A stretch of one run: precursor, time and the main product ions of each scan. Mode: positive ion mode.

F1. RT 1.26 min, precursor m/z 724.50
158.9653 (19)  216.9243 (49)  218.9208 (17)  226.9530 (100)  242.9268 (12)  342.8712 (14)  352.8995 (22)  362.9297 (13)  400.8315 (19)  402.8254 (17)  410.8589 (26)  412.8551 (13)  420.8872 (19)  430.9169 (17)  468.8188 (11)  478.8447 (15)  536.8039 (11)  538.8037 (12)  546.8312 (13)  594.7630 (12)  596.7643 (14)  604.7916 (20)  606.7899 (17)  614.8186 (18)  664.7473 (11)  674.7787 (11)  682.8120 (14)  722.7097 (13)

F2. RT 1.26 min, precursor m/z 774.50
158.9656 (19)  216.9243 (44)  218.9216 (16)  226.9533 (100)  232.8980 (11)  242.9269 (10)  342.8716 (10)  352.9009 (23)  362.9292 (17)  400.8311 (14)  402.8265 (13)  410.8584 (21)  412.8571 (14)  420.8878 (25)  430.9195 (13)  478.8458 (11)  488.8736 (13)  528.7714 (12)  546.8295 (11)  614.8212 (16)  616.8224 (11)  624.8558 (13)  664.7468 (13)  682.8088 (15)  732.7324 (12)  750.7991 (19)  752.7927 (14)  760.8254 (17)

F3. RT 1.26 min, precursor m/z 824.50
158.9653 (18)  216.9243 (35)  218.9219 (13)  226.9537 (100)  242.9281 (10)  352.9004 (15)  362.9293 (11)  402.8282 (12)  410.8576 (18)  412.8574 (14)  420.8886 (20)  430.9161 (11)  538.8055 (10)  546.8353 (11)  664.7490 (10)  672.7769 (14)  674.7783 (14)  682.8116 (15)  684.8061 (12)  732.7393 (10)  742.7629 (9)  800.7224 (13)  802.7242 (12)  804.7260 (9)  808.7490 (15)  810.7448 (15)  818.7830 (16)  820.7831 (10)

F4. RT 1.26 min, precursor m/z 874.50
158.9642 (19)  216.9227 (31)  218.9195 (12)  226.9521 (100)  227.9559 (11)  232.8976 (9)  242.9258 (13)  352.8971 (12)  410.8556 (12)  420.8843 (12)  614.8169 (10)  722.7040 (10)  730.7352 (10)  732.7395 (13)  740.7652 (10)  742.7618 (13)  750.7960 (9)  850.6537 (10)  852.6564 (10)  856.6833 (16)  858.6798 (19)  860.6769 (15)  864.6707 (9)  866.7080 (16)  867.6956 (9)  868.7107 (18)  870.7020 (12)  872.6968 (12)

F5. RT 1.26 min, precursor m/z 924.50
158.9641 (20)  216.9222 (29)  218.9202 (11)  226.9511 (100)  227.9548 (9)  232.8960 (9)  242.9256 (15)  420.8878 (9)  790.6841 (11)  800.7213 (10)  810.7410 (8)  858.6774 (9)  868.7042 (9)  901.6924 (7)  902.6946 (11)  903.6912 (7)  904.6499 (11)  905.6944 (7)  906.6442 (16)  907.7060 (9)  908.6235 (17)  910.5986 (9)  912.6816 (15)  914.6267 (9)  916.6389 (16)  918.6286 (17)  920.6389 (8)  922.6331 (8)

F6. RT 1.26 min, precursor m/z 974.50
158.9651 (18)  216.9232 (30)  218.9204 (10)  226.9530 (100)  232.8987 (11)  242.9274 (16)  420.8836 (8)  850.6501 (7)  950.6982 (12)  952.6594 (13)  954.7332 (11)  955.6479 (9)  956.6520 (9)  957.6568 (12)  959.6689 (10)  960.6655 (8)  961.6664 (9)  962.6599 (9)  963.6624 (7)  964.6652 (12)  965.6624 (9)  966.5676 (8)  966.6738 (9)  968.6302 (12)  969.6753 (9)  970.6642 (16)  971.6894 (8)  972.6085 (7)

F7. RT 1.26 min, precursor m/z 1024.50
158.9647 (18)  216.9236 (27)  218.9207 (9)  226.9527 (100)  232.8982 (8)  242.9265 (17)  362.9254 (8)  868.7130 (8)  1000.6541 (15)  1002.6652 (21)  1003.6730 (13)  1004.6731 (21)  1005.6696 (10)  1006.6622 (15)  1007.6434 (15)  1008.6626 (21)  1010.6363 (17)  1011.6820 (8)  1012.6036 (11)  1012.7045 (12)  1013.6951 (10)  1014.6540 (21)  1015.6349 (14)  1017.6345 (10)  1018.6211 (22)  1019.6251 (9)  1021.6313 (10)  1022.6407 (17)

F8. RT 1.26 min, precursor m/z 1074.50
158.9660 (20)  216.9254 (29)  218.9230 (11)  226.9533 (100)  232.8990 (12)  242.9286 (21)  1050.6062 (16)  1051.6000 (16)  1052.6173 (30)  1053.6196 (19)  1054.6002 (25)  1055.5837 (11)  1056.6427 (12)  1057.6202 (20)  1058.6134 (21)  1059.6299 (17)  1060.6387 (24)  1061.6250 (20)  1062.6377 (32)  1063.6382 (15)  1064.6370 (20)  1066.6410 (26)  1067.6401 (12)  1068.6359 (17)  1069.6381 (14)  1070.6370 (20)  1071.6661 (12)  1072.6655 (24)

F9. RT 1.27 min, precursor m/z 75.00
51.0207 (5)  51.9832 (2)  53.0025 (13)  53.0162 (7)  55.0525 (12)  56.0494 (4)  58.0299 (11)  59.0475 (100)  60.0474 (6)  61.0267 (3)  62.0228 (6)  64.0158 (7)  65.0361 (7)  67.0196 (3)  68.0502 (4)  69.0416 (4)  70.0634 (8)  71.0664 (3)  72.0788 (2)  73.0636 (6)

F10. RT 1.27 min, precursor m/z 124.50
55.0523 (3)  56.0495 (5)  59.0492 (11)  60.0471 (3)  64.0150 (31)  65.0386 (6)  68.9824 (9)  69.9858 (3)  70.0649 (63)  71.0694 (7)  72.0795 (4)  73.0630 (4)  77.0375 (3)  79.0553 (6)  80.9471 (100)  81.0306 (6)  82.0121 (4)  82.9437 (41)  84.0802 (42)  90.9756 (53)  91.0563 (4)  93.0526 (5)  103.0551 (5)  110.0072 (10)  115.0871 (4)  116.0724 (18)  121.0343 (5)  122.0578 (3)

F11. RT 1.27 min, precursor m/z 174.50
68.9811 (9)  73.0612 (4)  80.9464 (80)  82.9441 (30)  84.0803 (4)  90.9753 (100)  93.0452 (3)  95.0581 (4)  96.9213 (3)  110.0072 (7)  110.0704 (7)  120.0007 (9)  127.0206 (8)  135.0440 (3)  138.9067 (5)  139.0813 (4)  140.8994 (3)  148.9355 (4)  149.0233 (5)  155.0765 (11)  156.0802 (4)  157.0797 (5)  158.0905 (4)  158.9631 (6)  161.0893 (3)  164.9239 (9)  169.0912 (5)  171.0944 (7)

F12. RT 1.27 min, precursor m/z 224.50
80.9461 (86)  82.9432 (29)  90.9746 (100)  96.9203 (7)  98.9164 (3)  106.9477 (3)  120.0023 (5)  129.0692 (1)  138.9064 (2)  143.0323 (2)  148.9342 (4)  149.0236 (3)  150.0156 (4)  150.9305 (1)  157.0841 (2)  158.9642 (38)  164.9203 (11)  174.9361 (2)  177.0611 (15)  191.0799 (6)  199.9884 (2)  202.0704 (5)  203.0526 (9)  204.0581 (2)  205.1578 (5)  216.9254 (3)  219.1738 (3)  220.1783 (2)

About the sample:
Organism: Homo sapiens
Instrument: TripleTOF 5600+
Material: serum
Method: SWATH positive mode
Clinical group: NASH without carcinoma
Data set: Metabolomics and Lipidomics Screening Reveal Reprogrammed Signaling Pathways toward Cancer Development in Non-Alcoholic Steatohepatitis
